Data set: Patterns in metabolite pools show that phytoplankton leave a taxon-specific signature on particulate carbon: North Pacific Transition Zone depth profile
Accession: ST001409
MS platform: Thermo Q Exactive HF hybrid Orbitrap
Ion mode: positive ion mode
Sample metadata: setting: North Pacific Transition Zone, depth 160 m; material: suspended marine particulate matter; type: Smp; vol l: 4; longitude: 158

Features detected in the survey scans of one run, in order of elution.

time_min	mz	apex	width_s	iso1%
11.86	142.064	4.5e4	10	-
11.86	72.045	4.2e4	32	-
11.86	169.097	3.6e4	13	-
11.87	148.106	6.9e4	58	-
11.87	587.247	5.9e4	7	-
11.87	140.118	3.8e4	26	-
11.87	279.019	3.5e4	18	-
11.89	415.981	9.6e4	121	-
11.89	582.920	4.1e4	12	-
11.90	135.102	4.9e4	49	-
11.90	123.393	4.8e4	13	-
11.92	153.102	4.0e4	33	-
11.92	546.938	3.4e4	4	-
11.93	315.999	1.6e5	204	-
11.93	243.016	1.1e5	101	-
11.93	139.087	8.3e4	75	-
11.93	247.167	7.4e4	59	-
11.93	193.134	7.2e4	97	-
11.93	126.035	6.6e4	59	-
11.93	65.012	3.6e4	42	-
11.95	280.002	8.4e4	40	-
11.95	130.123	6.7e4	19	-
11.95	227.538	6.1e4	13	-
11.95	223.052	6.0e4	49	-
11.95	142.010	5.3e4	28	-
11.95	251.985	4.0e4	72	-
11.95	150.112	3.8e4	10	-
11.95	126.091	3.6e4	10	-
11.95	195.121	3.6e4	17	-
11.95	232.119	3.5e4	31	-
11.96	118.061	1.4e5	9	-
11.96	203.036	8.9e4	172	-
11.96	157.170	6.9e4	57	-
11.96	453.974	3.6e4	23	-
11.98	187.144	5.6e4	80	-
11.98	142.048	5.3e4	26	-
11.98	86.097	4.2e4	21	-
11.98	187.031	3.8e4	4	-
11.99	96.064	1.4e5	200	-
11.99	152.082	9.9e4	141	-
11.99	106.050	8.6e4	8	-
11.99	189.114	4.9e4	124	-
12.01	396.037	4.6e4	41	-
12.01	119.084	4.2e4	23	-
12.01	138.091	3.9e4	13	-
12.01	282.000	3.6e4	11	-
12.01	540.211	3.4e4	5	-
12.02	311.124	7.2e4	9	-
12.02	213.094	6.6e4	9	-
12.02	145.061	4.9e4	13	-
12.02	128.071	3.7e4	22	-
12.02	164.222	3.5e4	31	-
12.04	88.040	1.0e5	7	-
12.04	99.041	4.8e4	26	-
12.04	223.987	4.7e4	26	-
12.04	458.971	4.6e4	44	-
12.05	115.059	1.5e5	15	-
12.07	252.083	6.7e4	6	-
12.07	584.919	3.5e4	10	-
12.08	221.088	1.2e5	8	-
12.08	289.984	4.2e4	10	-
12.08	187.031	3.6e4	7	-
12.08	326.032	3.5e4	7	-
12.08	98.060	3.4e4	10	-
12.10	238.052	1.3e5	9	-
12.10	132.077	3.5e4	7	-
12.11	185.095	5.5e4	98	-
12.11	225.038	5.5e4	6	-
12.11	177.055	4.9e4	22	-
12.11	249.185	3.8e4	14	-
12.11	277.199	3.7e4	18	-
12.14	321.953	3.6e4	5	-
12.16	414.980	2.0e5	205	-
12.16	163.526	7.9e4	21	-
12.16	164.611	6.9e4	20	-
12.16	97.001	4.7e4	13	-
12.16	199.993	3.9e4	48	-
12.16	83.018	3.8e4	22	-
12.16	147.977	3.8e4	22	-
12.16	134.071	3.6e4	7	-
12.16	254.999	3.5e4	11	-
12.17	544.939	1.3e5	203	-
12.17	396.005	1.0e5	82	-
12.17	313.176	5.7e4	89	-
12.17	98.978	3.9e4	27	-
12.17	205.108	3.8e4	5	-
12.17	236.916	3.7e4	36	-
12.19	195.121	4.6e4	17	-
12.20	182.077	8.8e4	170	-
12.20	270.279	3.5e4	9	-
12.22	112.051	8.0e4	100	-
12.22	163.075	5.3e4	90	-
12.22	148.097	4.5e4	137	-
12.22	257.989	4.5e4	15	-
12.22	313.143	4.2e4	20	-
12.23	227.541	4.1e4	9	-
12.23	176.103	3.8e4	5	-
12.25	116.059	4.2e4	52	-
12.26	74.061	1.8e5	206	-
12.26	175.071	1.4e5	6	-
12.26	353.981	8.8e4	120	-
12.26	441.993	4.8e4	139	-
12.28	142.002	1.1e5	152	-
12.28	312.016	7.6e4	42	-
12.28	329.964	7.1e4	87	-
12.28	160.018	4.9e4	52	-
12.28	140.118	4.4e4	48	-
12.28	158.027	4.0e4	7	-
12.28	72.045	3.7e4	6	-
12.29	416.051	2.3e5	11	28
12.29	352.980	1.8e5	204	-
12.29	189.062	6.9e4	42	-
12.29	123.092	6.8e4	72	-
12.29	112.076	6.0e4	103	-
12.29	208.039	4.7e4	43	-
12.29	126.075	4.1e4	9	-
12.29	540.211	3.5e4	12	-
12.29	176.026	3.5e4	6	-
12.29	164.118	3.4e4	6	-
12.31	84.012	1.9e5	81	-
12.31	648.885	7.0e4	37	-
12.31	348.070	6.8e4	11	-
12.31	562.022	6.8e4	6	-
12.31	109.101	4.4e4	15	-
12.31	91.030	4.2e4	22	-
12.31	172.181	3.6e4	10	-
12.32	166.097	1.6e5	207	-
12.32	115.060	1.5e5	20	-
12.32	456.959	8.0e4	29	-
12.32	227.537	5.3e4	25	-
12.32	733.853	5.1e4	14	69
12.32	401.247	4.4e4	5	-
12.32	397.005	3.7e4	21	-
12.34	126.077	6.3e4	30	-
12.34	266.223	5.3e4	160	-
12.34	169.097	4.0e4	5	-
12.34	154.036	3.7e4	4	-
12.34	86.097	3.7e4	4	-
12.35	649.882	8.1e4	58	-
12.35	413.997	8.0e4	38	-
12.35	266.106	4.6e4	5	-
12.35	234.918	4.2e4	39	-
12.35	136.022	4.2e4	38	-
12.37	89.071	7.7e4	86	-
12.37	417.979	4.4e4	28	-
12.38	105.043	1.1e5	23	-
12.38	167.013	9.9e4	187	-
12.38	106.038	7.8e4	136	-
12.38	111.039	4.8e4	7	-
12.38	167.154	4.1e4	19	-
12.38	268.026	3.7e4	13	-
12.38	175.098	3.7e4	43	-
12.38	180.113	3.5e4	15	-
12.40	228.019	8.7e4	32	-
12.40	153.077	7.5e4	114	-
12.40	129.077	5.1e4	169	-
12.40	95.086	4.4e4	25	-
12.40	100.040	4.0e4	15	-
12.40	453.974	3.8e4	13	-
12.41	95.048	9.0e4	43	-
12.41	134.071	4.2e4	17	-
12.43	109.076	1.8e5	66	-
12.43	165.051	1.4e5	207	-
12.43	239.985	4.2e4	45	-
12.43	107.049	3.6e4	5	-
12.43	85.040	3.4e4	13	-
12.44	211.056	8.3e4	9	-
12.44	92.071	6.2e4	79	-
12.44	710.879	4.5e4	42	-
12.44	310.988	3.9e4	21	-
12.44	401.248	3.4e4	10	-
12.46	185.026	1.9e5	204	-
12.46	318.112	8.3e4	159	-
12.46	122.689	6.4e4	7	-
12.46	123.394	6.0e4	31	-
12.46	279.159	5.4e4	77	-
12.46	163.133	5.2e4	96	-
12.46	353.207	3.6e4	7	-
12.46	414.996	3.4e4	23	-
12.47	252.083	1.9e5	8	-
12.47	84.045	1.9e5	9	-
12.47	115.059	1.7e5	33	-
12.47	87.056	8.0e4	38	-
12.47	102.055	8.0e4	8	-
12.47	292.063	6.3e4	6	-
12.47	167.081	4.1e4	8	-
12.47	190.050	3.5e4	21	-
12.47	120.091	3.4e4	9	-
12.49	194.059	1.9e5	191	-
12.49	564.129	8.7e4	5	-
12.49	209.026	7.2e4	130	-
12.49	190.108	5.0e4	78	-
12.49	206.077	5.0e4	38	-
12.49	172.133	4.9e4	108	-
12.49	156.038	4.7e4	5	-
12.49	157.097	4.5e4	19	-
12.49	415.107	4.2e4	6	-
12.50	181.082	1.2e5	208	-
12.50	115.060	1.0e5	9	-
12.50	160.012	7.7e4	83	-
12.50	417.156	6.8e4	9	-
12.50	149.064	6.5e4	7	-
12.50	75.100	5.8e4	71	-
12.50	150.051	5.4e4	144	-
12.50	171.076	4.7e4	6	-
12.50	356.938	4.6e4	17	-
12.50	142.064	3.8e4	20	-
12.50	228.123	3.7e4	15	-
12.52	372.190	1.9e5	11	-
12.52	480.940	6.9e4	91	-
12.52	413.109	6.5e4	8	-
12.52	152.047	6.5e4	57	-
12.52	127.050	6.2e4	72	-
12.52	184.099	4.4e4	15	-
12.52	142.010	4.4e4	50	-
12.52	170.118	3.4e4	37	-
12.53	83.015	2.0e5	206	-
12.53	232.119	4.7e4	17	-
12.53	130.123	4.5e4	123	-
12.53	150.113	4.4e4	9	-
12.53	181.108	4.4e4	28	-
12.53	629.909	4.2e4	14	-
12.53	162.103	4.2e4	45	-
12.53	147.076	3.5e4	10	-
12.55	105.066	6.3e4	87	-
12.55	167.050	5.9e4	22	-
12.55	227.024	5.0e4	56	-
12.55	371.187	3.5e4	10	-
12.56	123.007	3.8e4	8	-
12.58	197.995	6.9e4	129	-
12.58	145.001	5.2e4	6	-
12.58	333.081	5.0e4	26	-
12.58	65.012	4.1e4	45	-
12.58	193.108	3.7e4	16	-
12.58	119.084	3.6e4	23	-
12.59	394.007	2.0e5	128	-
12.59	238.988	5.3e4	14	-
12.59	455.961	5.3e4	89	-
12.59	82.066	4.1e4	5	-
12.59	99.041	4.1e4	26	-
12.59	153.066	3.8e4	10	-
12.59	90.055	3.6e4	11	-
12.61	162.076	4.3e4	5	-
12.61	155.107	3.9e4	8	-
12.64	454.960	9.6e4	135	-
12.64	209.052	3.8e4	21	-
12.64	257.989	3.6e4	13	-
12.65	542.941	1.9e5	204	-
12.65	184.073	1.3e5	18	-
12.65	158.027	4.1e4	16	-
12.67	627.911	5.3e4	138	-
12.68	351.018	7.0e4	93	-
12.68	481.941	4.5e4	39	-
12.68	401.247	4.3e4	14	-
12.68	85.040	3.9e4	14	-
12.68	134.118	3.8e4	29	-
12.70	239.985	4.3e4	12	-
12.70	178.098	3.9e4	22	-
12.70	309.991	3.7e4	47	-
12.71	87.092	4.4e4	10	-
12.71	201.995	4.4e4	52	-
12.71	353.207	4.0e4	20	-
12.73	199.180	3.8e4	50	-
12.73	111.039	3.7e4	8	-
12.73	164.222	3.5e4	29	-
12.74	227.540	5.3e4	24	-
12.76	139.028	7.4e4	38	-
12.76	134.045	4.5e4	10	-
12.76	254.999	3.9e4	7	-
12.76	216.972	3.7e4	19	-
12.76	482.938	3.6e4	22	-
12.77	176.025	4.0e4	25	-
12.77	161.096	3.6e4	15	-
12.79	498.951	1.7e5	204	-
12.79	237.987	9.4e4	40	-
12.79	316.995	7.2e4	54	-
12.79	145.001	5.9e4	13	-
12.79	146.129	5.6e4	31	-
12.79	396.037	4.3e4	66	-
12.79	817.821	4.1e4	8	-
12.79	223.096	3.7e4	19	-
12.80	192.888	3.5e4	9	-
12.82	82.538	8.4e4	30	-
12.82	731.853	4.6e4	25	-
12.82	153.102	4.3e4	30	-
12.82	134.071	3.6e4	16	-
12.82	546.937	3.5e4	24	-
12.82	64.065	3.4e4	12	-
12.85	310.988	4.8e4	27	-
12.86	181.051	1.2e5	204	-
12.86	352.014	5.9e4	12	-
12.88	313.143	5.2e4	64	-
12.88	228.069	5.1e4	22	-
12.88	168.050	4.0e4	13	-
12.89	397.971	1.6e5	204	-
12.89	166.082	1.0e5	15	-
12.89	712.878	4.1e4	7	-
12.89	732.854	3.5e4	10	-
12.91	115.059	1.8e5	13	-
12.91	733.851	4.6e4	13	-
12.91	219.899	3.7e4	7	-
12.91	167.154	3.7e4	22	-
12.91	239.985	3.6e4	11	-
12.91	195.088	3.5e4	16	-
12.91	167.072	3.4e4	17	-
12.92	587.248	5.3e4	66	-
12.94	183.073	8.2e4	102	-
12.94	223.987	4.5e4	48	-
12.94	417.979	4.2e4	7	-
12.97	111.039	5.0e4	23	-
12.97	180.113	4.2e4	18	-
12.97	122.060	4.1e4	14	-
12.97	153.039	3.9e4	23	-
12.97	167.043	3.6e4	7	-
12.98	180.054	8.4e4	24	-
12.98	399.969	7.3e4	16	-
13.00	271.974	6.7e4	201	-
13.00	650.883	4.9e4	62	-
13.01	356.938	4.0e4	30	-
13.03	398.967	1.5e5	204	-
13.03	370.991	7.7e4	78	-
13.03	227.538	6.1e4	48	-
13.03	116.059	5.1e4	31	-
13.03	733.851	4.6e4	9	48
13.03	191.093	4.2e4	32	-
13.03	651.882	3.9e4	14	-
13.03	228.123	3.9e4	9	-
13.04	499.952	9.7e4	204	-
13.04	158.154	5.5e4	62	-
13.04	144.102	4.7e4	15	-
13.04	201.995	4.4e4	15	-
13.04	482.938	4.1e4	8	-
13.04	181.108	3.9e4	12	-
13.04	223.021	3.9e4	8	-
13.04	177.055	3.8e4	50	-
13.04	270.279	3.7e4	6	-
13.06	500.949	1.1e5	56	-
13.06	545.939	6.1e4	39	-
13.06	195.121	4.5e4	7	-
13.06	206.077	4.3e4	28	-
13.06	333.026	4.2e4	22	-
13.07	202.040	1.3e5	164	-
13.07	178.083	1.1e5	174	-
13.07	501.949	5.8e4	92	-
13.07	201.044	5.7e4	127	-
13.07	201.001	4.5e4	18	-
13.07	216.085	4.5e4	85	-
13.09	104.107	1.2e5	22	-
13.09	496.917	4.2e4	49	-
13.10	289.984	4.5e4	18	-
13.10	142.098	4.3e4	33	-
13.10	138.091	3.8e4	18	-
13.12	143.055	9.7e4	103	-
13.12	138.066	7.7e4	10	-
13.12	213.094	5.3e4	15	-
13.12	127.062	3.9e4	17	-
13.12	145.076	3.4e4	12	-
13.13	501.914	1.3e5	204	-
13.13	165.008	7.4e4	30	-
13.13	135.076	5.7e4	97	-
13.13	63.058	5.4e4	105	-
13.13	137.071	5.0e4	94	-
13.13	60.056	4.6e4	94	-
13.13	410.971	4.4e4	17	-
13.13	98.060	4.1e4	63	-
13.13	93.022	3.5e4	32	-
13.13	147.113	3.5e4	18	-
13.15	225.037	5.4e4	8	-
13.15	333.081	4.2e4	105	-
13.18	156.038	4.0e4	13	-
13.18	86.097	3.9e4	5	-
13.19	157.979	4.3e4	11	-
13.19	115.095	4.0e4	53	-
13.19	85.040	3.7e4	10	-
13.19	401.247	3.7e4	22	-
13.19	139.050	3.5e4	7	-
13.21	115.059	1.5e5	17	-
13.22	193.066	6.4e4	13	-
13.22	180.070	6.2e4	7	-
13.22	135.066	5.0e4	64	-
13.22	216.972	4.0e4	25	-
13.24	269.059	5.6e4	5	-
13.24	65.012	4.7e4	78	-
13.25	267.061	1.3e5	8	-
13.25	186.055	6.9e4	8	-
13.25	311.051	6.8e4	8	-
13.27	223.057	5.0e4	4	-
13.27	384.221	4.3e4	16	-
13.27	167.154	4.2e4	11	-
13.28	312.040	2.2e5	115	-
13.28	540.211	5.8e4	50	-
13.28	126.077	5.6e4	58	-
13.28	123.007	4.7e4	46	-
13.28	100.051	4.3e4	22	-
13.28	154.005	4.2e4	27	-
13.28	76.076	4.0e4	31	-
13.28	163.912	3.9e4	125	-
13.30	453.974	4.8e4	43	-
13.30	160.018	4.0e4	4	-
13.30	412.947	3.8e4	18	-
